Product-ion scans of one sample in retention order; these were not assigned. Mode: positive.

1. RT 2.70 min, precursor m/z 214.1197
mz I(rel)
84.959 874
104.946 484
115.051 78
125.989 890
126.980 609
129.980 874
131.084 640
131.934 531
139.057 702
141.097 655
161.061 453
162.017 624
168.963 999
173.037 920
186.999 94
189.027 655
191.168 515
194.950 640
199.170 500
199.993 468
200.941 890
214.120 937

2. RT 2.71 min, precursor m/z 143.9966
mz I(rel)
84.959 794
86.957 453
97.989 285
99.040 304
100.109 323
104.007 534
107.085 292
111.037 478
111.946 248
116.980 372
122.019 472
124.970 217
125.985 298
126.070 217
130.009 366
131.852 273
131.964 248
133.037 440
133.822 304
133.974 335
142.017 341
143.996 999

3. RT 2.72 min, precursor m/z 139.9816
mz I(rel)
82.023 253
97.036 244
98.041 253
105.064 180
115.966 198
116.965 442
118.997 207
121.027 203
122.073 203
130.999 198
137.057 281
139.982 999

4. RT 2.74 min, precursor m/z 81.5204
mz I(rel)
79.018 999
79.516 699

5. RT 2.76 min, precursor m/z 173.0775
mz I(rel)
88.038 266
113.057 272
113.985 339
128.982 339
130.043 315
132.001 272
132.101 315
133.967 339
136.910 242
144.000 224
148.017 333
150.012 733
151.019 170
154.939 321
155.107 230
156.109 309
173.080 999

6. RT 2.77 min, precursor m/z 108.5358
mz I(rel)
84.961 239
87.004 390
97.519 472
98.013 431
98.512 999
98.703 191
99.356 137
101.604 89
106.399 34

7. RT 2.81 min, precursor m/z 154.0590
mz I(rel)
94.874 77
108.985 70
109.099 163
112.005 71
112.951 56
112.989 73
114.970 60
120.034 60
121.027 130
122.035 82
127.037 455
128.033 62
129.047 73
131.036 79
131.980 63
136.056 51
137.099 71
140.984 88
141.051 70
149.968 65
151.032 79
154.060 999

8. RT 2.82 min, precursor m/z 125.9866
mz I(rel)
77.966 51
84.960 999
107.046 433
108.046 484
108.997 319
120.986 587

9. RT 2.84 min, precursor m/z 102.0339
mz I(rel)
79.017 392
80.039 145
88.024 999
88.077 37
96.991 115
97.029 399
100.038 111
102.036 115

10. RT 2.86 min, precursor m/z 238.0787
mz I(rel)
89.061 285
109.099 207
118.997 152
121.047 184
127.035 198
149.066 152
169.047 203
172.099 276
176.979 198
177.111 253
179.070 295
197.115 184
198.015 166
200.009 147
211.100 161
211.941 193
213.969 203
214.062 272
219.003 170
221.068 212
234.068 285
238.078 999

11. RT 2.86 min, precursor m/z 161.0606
mz I(rel)
84.959 361
97.964 324
97.984 330
98.970 313
113.961 250
119.090 351
119.158 85
125.985 260
130.981 388
133.060 282
134.064 255
137.992 340
138.043 197
138.986 298
139.977 446
143.133 175
143.993 239
147.041 276
161.061 999

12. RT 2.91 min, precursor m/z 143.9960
mz I(rel)
84.961 306
97.100 276
103.051 362
104.009 754
115.079 208
120.981 239
121.021 343
122.020 588
122.049 80
125.983 779
126.974 343
127.975 233
132.007 355
133.039 337
143.997 999

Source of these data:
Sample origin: Pan troglodytes
Instrument: maXis
Preparation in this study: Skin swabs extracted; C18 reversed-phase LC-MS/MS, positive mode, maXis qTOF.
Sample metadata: material: skin swab; method: C18 reversed-phase, positive mode, maXis
Title: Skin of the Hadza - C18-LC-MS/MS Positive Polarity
